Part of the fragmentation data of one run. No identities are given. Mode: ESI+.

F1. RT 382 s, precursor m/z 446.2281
```
128.9454   61
149.1275   79
163.1386   72
193.1416   72
195.0550   86
209.9364   77
210.9095   93
214.0749   74
220.9229   65
228.1253   84
305.1171   95
309.9899   82
311.9625   65
344.8145   61
345.8612   63
345.9982   70
349.9040   100
375.2475   68
382.8387   68
388.4594   65
433.9288   89
437.2354   67
443.1360   82
443.2030   61
443.2617   89
```

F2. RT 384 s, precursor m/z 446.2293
```
137.1311   83
148.1351   90
172.1134   98
216.8035   79
228.9256   81
231.0748   94
231.1474   83
238.8453   81
241.1178   85
267.1597   83
310.7613   100
325.0157   90
333.8120   85
342.8768   94
347.1691   94
349.0444   94
351.7382   96
362.9729   90
365.3202   98
366.9377   87
367.7552   83
367.8735   79
369.2325   100
383.1659   96
388.2240   98
394.8128   85
395.2495   85
398.8253   90
406.1767   83
407.3047   83
408.7199   85
409.3112   87
416.2387   83
426.2585   96
431.2586   94
444.0498   85
```

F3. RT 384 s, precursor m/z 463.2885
```
134.0958   56
148.9720   47
155.0676   58
156.0706   58
167.1054   47
171.0603   52
174.8845   57
179.0006   35
180.0009   53
180.9962   47
188.0690   63
199.0936   100
206.9937   52
215.0748   54
219.0914   71
220.1042   58
244.9618   52
245.1306   65
250.2490   71
278.7440   44
288.8599   47
294.2192   44
305.1692   48
327.2623   47
335.1844   53
337.1589   71
338.1631   39
366.0396   53
369.7733   48
377.1971   49
386.1874   62
389.1501   47
420.1848   44
424.3260   68
443.1108   52
449.2321   54
```

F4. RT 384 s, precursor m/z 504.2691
```
121.0663   88
131.0719   73
155.0652   93
183.0909   73
183.9862   88
190.1246   68
193.8837   66
199.0700   71
200.0936   79
213.1236   88
221.1419   70
232.9970   70
273.8475   91
287.1417   89
300.9592   88
303.8806   64
326.3915   88
359.2088   66
375.2359   68
376.8736   100
382.1964   80
389.2051   70
396.8562   68
398.8929   80
421.2280   75
422.2253   73
435.2399   75
455.8543   80
462.1912   70
468.2908   79
469.3001   68
485.3808   84
486.3547   73
501.2242   66
502.3599   68
502.4012   77
```

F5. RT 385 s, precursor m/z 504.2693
```
127.0382   84
133.0882   87
148.0649   79
159.0763   73
171.0612   86
177.1290   79
221.9685   82
233.1399   100
249.1451   70
259.1173   80
262.9214   64
355.0084   66
371.1637   77
374.1765   82
377.9785   84
382.1965   64
409.1185   73
410.4683   64
410.8313   71
420.1830   82
423.1585   68
423.4984   82
427.2916   70
429.1450   73
452.0505   79
452.2664   71
458.3141   87
466.1149   77
470.5429   66
479.5837   71
485.3391   95
498.6831   82
501.3150   89
502.3740   71
```

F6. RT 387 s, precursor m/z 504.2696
```
180.1219   63
230.1080   61
271.1046   92
291.2325   70
311.6888   66
350.6793   63
360.1086   59
360.8946   61
380.8401   59
388.7699   61
406.8274   82
410.7793   65
434.9126   71
437.9146   67
450.4317   66
451.7422   73
456.7479   61
459.2483   72
465.1464   63
465.5398   58
467.8704   86
468.3100   100
495.2981   73
502.2994   100
```

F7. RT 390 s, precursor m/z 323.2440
```
55.0785   49
97.1027   62
151.1424   42
170.1428   46
184.1703   66
200.1786   53
211.1037   45
226.9519   61
233.1101   45
238.8952   49
241.0628   51
261.9032   49
262.9640   52
265.2509   100
266.2438   51
266.9360   54
283.1686   41
283.2691   73
285.1481   42
285.2759   49
305.2430   45
307.2557   68
308.2724   55
320.2102   53
321.1445   36
321.2293   77
321.2812   53
```

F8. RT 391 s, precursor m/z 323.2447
```
111.0783   58
145.0941   55
151.0911   52
163.1493   57
177.9119   57
183.0996   62
187.1427   69
189.0892   66
195.1724   49
201.1260   74
223.1569   45
247.1017   53
247.1267   45
247.2415   95
252.9143   65
259.9742   47
265.2154   58
265.2575   51
266.2604   66
267.1996   47
272.9796   56
277.8849   52
283.2592   55
284.2818   73
285.2708   47
286.2987   43
289.2725   56
307.2597   100
308.2901   60
318.9843   56
319.2274   56
320.0339   47
321.2299   55
```

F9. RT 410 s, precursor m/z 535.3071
```
137.0847   98
153.0421   85
158.9635   81
197.0814   69
199.0843   69
216.0605   73
227.1196   67
284.9394   73
285.1310   71
303.0800   69
352.8856   71
370.8693   67
385.9181   67
398.8258   83
418.9766   67
420.1712   88
423.2080   77
454.7762   73
455.8040   71
465.1490   98
467.7885   88
488.8474   71
533.3587   100
```

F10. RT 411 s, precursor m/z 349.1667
```
140.1028   87
151.0948   100
159.1117   78
161.0584   80
162.9026   69
215.1045   64
265.1341   69
283.9728   80
301.1533   84
307.2875   73
309.2023   96
315.2659   80
324.1128   89
330.8193   98
333.2820   67
```

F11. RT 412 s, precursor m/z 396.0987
```
116.0509   17
157.1046   30
171.0604   31
172.1143   83
181.0529   27
195.1231   31
196.1104   25
218.0969   100
222.9736   27
265.1406   25
267.1603   28
286.1168   27
327.9402   27
335.1414   29
337.1777   27
357.2214   38
366.2422   33
377.3266   18
382.2945   28
393.2169   38
```

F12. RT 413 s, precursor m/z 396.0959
```
116.0528   22
135.0139   22
137.1337   14
147.0762   19
149.0014   21
158.9636   16
172.1111   26
177.1108   17
195.1232   28
199.0732   17
218.1004   100
219.1073   33
220.1371   14
221.0991   16
230.1231   18
234.1412   14
264.9136   16
282.0909   22
287.7586   16
290.8665   15
305.8934   15
316.1605   13
319.2470   15
324.1198   21
339.2017   15
350.1243   14
350.3031   16
351.9404   15
377.3222   15
393.2096   10
394.2133   11
```

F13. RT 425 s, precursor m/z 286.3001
```
87.9761   20
111.1160   30
117.0899   25
121.9640   20
143.8786   24
144.1079   20
156.0898   33
158.1142   25
172.1217   24
181.1762   30
193.1892   21
220.9385   24
223.1237   31
224.0586   30
245.1624   24
247.8844   22
251.2614   34
267.0889   21
267.1182   20
268.3056   24
269.3033   15
273.1537   25
284.2288   23
284.2986   64
284.3280   100
```

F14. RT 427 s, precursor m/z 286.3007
```
98.0997   29
105.0699   20
107.0777   18
107.9601   22
111.0342   26
113.9687   26
116.1013   20
117.0942   34
124.0236   34
135.0002   26
143.0919   31
144.0985   22
145.1421   31
165.8450   20
175.9976   21
177.1243   23
207.1405   21
209.2001   21
215.0611   20
220.9337   45
225.2103   22
227.1380   20
230.9637   27
249.1522   23
253.2215   22
268.2951   20
277.9048   22
283.2525   32
284.2233   23
284.3305   100
284.7452   21
```

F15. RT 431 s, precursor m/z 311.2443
```
91.9896   55
109.1085   55
145.0025   61
179.9693   53
184.8781   41
197.0447   76
199.1121   59
221.1832   53
230.8872   52
232.8481   62
253.1350   47
265.8501   45
268.8736   47
272.0093   44
275.1698   60
277.2148   100
292.2525   41
293.2810   45
294.9502   44
309.1357   53
309.1737   47
309.2752   55
```

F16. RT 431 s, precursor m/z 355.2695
```
123.1182   59
158.0911   64
187.0495   80
202.9047   97
210.1787   66
220.9317   70
245.9413   93
263.2473   70
264.2882   63
272.0947   73
310.3403   59
331.3110   100
333.1104   71
337.1549   63
353.3001   61
```

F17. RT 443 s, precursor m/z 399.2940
```
111.1114   51
132.9791   48
173.0781   52
190.1216   59
215.0047   55
262.9150   57
318.8373   48
327.1720   56
332.2643   48
332.9395   49
347.3654   48
356.8593   51
359.2282   56
370.1099   49
397.2341   100
397.7247   56
```

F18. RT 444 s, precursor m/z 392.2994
```
108.0509   20
136.0723   29
141.9653   25
150.0869   48
177.1053   25
178.1160   50
192.1059   25
195.1252   20
196.1213   25
206.1546   44
207.1629   21
220.1643   22
220.1989   23
221.1742   100
222.1785   57
223.1773   22
235.7611   21
236.1573   28
238.1707   38
239.1810   23
246.1853   21
250.1786   75
251.1821   26
262.1702   24
265.9609   21
276.1891   31
278.2059   21
290.2000   32
305.8828   22
313.3776   22
314.8804   25
325.2693   25
327.1978   21
374.2977   80
375.2977   46
378.3233   21
```

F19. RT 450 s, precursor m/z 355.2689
```
72.0607   47
133.0807   42
135.1136   37
142.1570   97
149.1329   37
151.0007   54
156.1383   35
156.1657   40
173.1260   53
187.0612   36
193.1563   40
196.1692   49
197.1797   38
210.1536   38
210.1808   100
211.1733   44
212.1666   61
212.1924   41
219.1405   47
220.9356   35
221.1013   47
233.1924   35
244.0793   43
254.2425   35
277.1787   35
280.2258   39
288.9206   63
295.8271   39
331.1674   37
331.3015   38
335.3000   56
336.3005   84
338.3451   37
339.9029   56
353.2267   39
353.3346   100
```

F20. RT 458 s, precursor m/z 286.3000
```
135.1132   31
145.1033   40
146.1193   40
163.1082   33
165.0996   37
174.9821   36
207.2058   34
208.1610   34
215.2006   34
218.1039   34
227.0355   40
227.1405   40
249.1076   35
260.2979   38
268.3096   34
269.3049   41
284.0932   53
284.2934   100
284.3322   53
```

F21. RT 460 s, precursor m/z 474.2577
```
143.0890   96
178.0520   78
192.1360   76
207.0939   81
219.0954   69
220.9288   80
234.1103   81
269.2197   100
305.1656   100
322.9342   74
325.2418   83
369.1496   96
371.2137   69
382.7997   72
384.2380   65
395.2637   67
404.1734   69
404.9100   65
408.7158   96
415.1997   74
415.2565   72
429.2767   85
441.2721   98
441.7417   80
459.2603   78
471.2918   93
472.2682   85
```

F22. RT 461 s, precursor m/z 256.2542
```
67.8836   90
95.0812   86
107.0786   84
145.9173   78
147.1147   78
172.1684   96
172.1893   92
184.8432   88
189.1627   96
197.9793   92
201.1626   90
208.2472   73
217.8454   96
225.1142   78
234.9641   90
236.9392   94
239.1376   100
242.0461   75
246.1603   80
254.1817   90
```

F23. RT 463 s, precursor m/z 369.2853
```
226.9522   63
275.1941   70
280.8959   57
293.2141   72
299.0642   69
307.8710   78
325.2198   100
326.2142   73
329.1747   54
348.1613   87
352.3542   91
```

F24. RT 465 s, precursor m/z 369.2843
```
116.0494   13
249.1199   18
254.8703   12
298.9323   11
300.8902   13
316.3051   11
324.3235   14
325.2130   15
325.8811   12
326.2207   11
329.2204   11
330.0696   12
350.2578   11
353.1843   13
366.3405   12
366.9617   10
367.2367   100
367.3545   12
```

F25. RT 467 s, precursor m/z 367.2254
```
96.0851   46
112.1144   61
156.1351   45
185.8834   40
185.9838   40
195.0269   49
195.0575   40
250.9545   39
298.1410   58
303.1347   38
303.8664   38
307.1261   39
324.3124   49
365.1364   100
365.2171   42
365.2939   47
```

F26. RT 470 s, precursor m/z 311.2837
```
95.0850   67
99.1134   73
149.0207   62
162.0068   63
226.0857   70
235.1257   65
247.9747   59
261.0916   100
263.0861   70
271.0388   70
277.9372   62
291.7358   79
293.2811   59
309.1262   68
309.1990   51
309.2178   57
```

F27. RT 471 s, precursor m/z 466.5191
```
140.0744   70
155.0679   85
173.0366   54
191.1086   65
197.1597   68
242.2826   100
246.8573   65
270.9768   52
289.2495   49
329.2364   48
408.9982   65
434.2612   49
452.3135   55
463.2939   42
463.7636   79
464.2910   49
```

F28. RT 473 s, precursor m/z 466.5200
```
127.1507   61
165.0923   67
165.9500   62
188.9085   81
196.0854   62
226.9369   61
243.2885   100
255.1793   56
266.7344   77
270.3157   69
283.1853   62
325.2320   81
325.2750   61
325.8748   66
330.8919   72
337.6971   59
349.1495   62
371.2340   67
377.1711   67
390.3025   55
397.2460   64
421.1801   59
425.9442   70
432.8319   56
433.2461   58
438.7612   55
439.8500   69
444.9827   72
448.4280   62
456.3524   56
463.7085   92
463.7704   64
464.2658   72
464.3072   67
464.3662   73
464.9211   70
```

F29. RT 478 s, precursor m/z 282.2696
```
95.0871   11
97.0673   11
107.0808   13
109.0963   12
111.1138   12
114.0939   11
121.0994   15
123.1141   12
135.1143   12
138.1355   11
139.1080   11
143.1322   13
149.1305   28
152.1202   12
153.1136   12
153.1640   14
156.1336   23
163.1478   15
167.1395   11
177.1241   11
177.1597   20
185.1006   15
187.1643   10
191.1721   12
192.1751   12
193.1918   12
223.2072   10
223.2429   14
226.2057   11
235.9356   11
240.0501   13
246.9012   11
247.2385   47
263.2222   11
265.2484   100
266.2531   27
```

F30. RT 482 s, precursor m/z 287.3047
```
127.1620   70
143.0444   56
183.0593   100
200.9709   63
213.1041   68
220.9362   79
244.2287   59
255.8892   73
285.2806   54
285.3502   79
```

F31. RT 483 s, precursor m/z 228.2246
```
60.0364   22
95.0852   21
119.9697   20
128.9424   23
140.1405   33
143.9956   26
144.0888   24
145.9276   100
158.0966   26
158.9561   25
160.9499   28
163.9484   21
169.0075   22
184.8813   20
185.9410   29
186.9569   50
203.1293   22
208.1441   21
210.2110   26
222.0461   22
```

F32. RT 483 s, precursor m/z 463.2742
```
123.0434   74
129.9875   79
168.9428   43
181.0583   59
195.1222   59
253.1896   61
307.8706   63
323.8979   44
325.0452   59
367.8477   56
371.0997   62
393.2224   46
397.1705   43
406.1416   44
412.1929   64
418.2237   43
421.3720   48
449.3008   49
452.2758   58
461.2990   100
461.3303   62
```

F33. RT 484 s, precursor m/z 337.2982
```
134.0022   81
149.0566   65
199.0694   65
200.8482   98
262.2626   64
265.2527   74
335.2162   100
335.2533   62
```

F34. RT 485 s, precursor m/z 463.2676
```
121.0594   46
206.0520   75
227.1186   47
293.0792   47
393.0103   42
395.3220   46
402.9048   46
415.1661   46
435.2220   46
438.4710   54
439.2174   47
461.1561   32
463.2726   100
```

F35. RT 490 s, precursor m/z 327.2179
```
128.9610   62
129.9779   51
139.9986   47
157.0092   53
161.0149   49
167.1746   55
177.1022   62
184.8887   58
196.0845   57
199.1680   51
219.8854   72
231.0442   47
251.1187   62
262.9274   63
283.1807   63
284.1361   57
284.2905   51
285.2676   49
286.3065   100
296.1029   68
310.3048   59
325.1874   71
325.2126   49
325.2377   49
325.2714   51
```

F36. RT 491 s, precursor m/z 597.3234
```
95.0460   19
149.0544   18
151.1100   16
154.0850   17
187.0357   15
226.9450   17
271.1530   21
271.9008   14
275.0804   17
283.9383   23
291.2323   15
294.2018   17
294.9362   23
295.1516   19
300.1928   15
322.2403   16
327.2179   12
329.2308   17
387.8864   17
405.1660   17
428.8722   18
466.2216   15
476.3064   17
486.2005   15
508.8185   15
528.7513   16
548.1998   19
552.7623   20
557.0618   18
577.4357   14
594.3743   11
595.2994   13
595.3780   100
```

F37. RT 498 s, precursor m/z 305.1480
```
90.9863   44
97.0945   39
118.9164   58
119.0858   43
149.0278   46
151.1516   41
170.9844   48
183.0719   46
202.9812   61
207.2141   49
208.8734   54
220.9257   43
227.1491   59
240.0278   54
241.0805   60
246.1130   47
285.2211   61
286.2405   54
291.2563   64
299.8895   41
303.1043   76
303.1421   100
```

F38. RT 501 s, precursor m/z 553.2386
```
149.1326   49
199.1489   25
202.1147   32
207.0884   28
226.9453   53
251.8577   33
262.3217   31
282.9572   26
285.1174   25
300.9630   29
320.8242   32
331.6775   30
339.2675   34
350.9066   38
384.6951   37
386.9353   30
400.3815   38
402.2355   30
412.7461   27
417.8772   25
419.2020   32
420.2037   26
425.2085   25
426.8353   36
436.8613   28
467.5345   26
477.3463   25
477.8116   27
483.0862   48
524.7371   28
537.3458   28
549.8195   27
550.3703   34
550.5010   27
551.2766   36
551.3467   100
```

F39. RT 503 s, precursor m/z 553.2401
```
133.9841   19
155.0280   16
156.9745   20
235.1287   16
262.9182   21
269.8636   25
282.3178   19
285.0970   18
307.0986   21
328.2136   16
347.1469   17
347.2062   18
347.8741   17
350.8951   17
352.9076   18
357.3298   20
362.9120   18
369.2339   19
371.2303   24
388.0477   16
392.3095   21
403.2617   19
415.8652   16
420.1830   39
453.9059   18
483.8911   17
503.8523   17
506.9174   18
519.3568   16
524.0029   21
533.3174   17
537.5391   16
540.5012   23
549.0724   18
551.3486   100
551.4910   39
```

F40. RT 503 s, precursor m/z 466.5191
```
129.0132   64
129.9804   71
158.9533   80
165.0918   76
214.2584   75
242.2924   71
242.9199   68
259.9349   71
265.1174   63
265.9509   76
276.8067   61
280.3447   71
297.3034   71
310.9017   63
325.0481   69
331.9165   80
349.2193   64
352.2573   59
418.8091   61
440.4126   64
463.8102   83
464.2966   61
464.4276   100
464.5021   73
```

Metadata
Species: Cyanobacteria
MS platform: maXis
Preparation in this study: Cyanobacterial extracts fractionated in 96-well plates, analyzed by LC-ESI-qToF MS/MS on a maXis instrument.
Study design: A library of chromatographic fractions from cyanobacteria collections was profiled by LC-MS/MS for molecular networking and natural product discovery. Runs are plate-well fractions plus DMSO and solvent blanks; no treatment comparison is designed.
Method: LC-ESI-qToF MS/MS, maXis
Project: Cyanobacteria
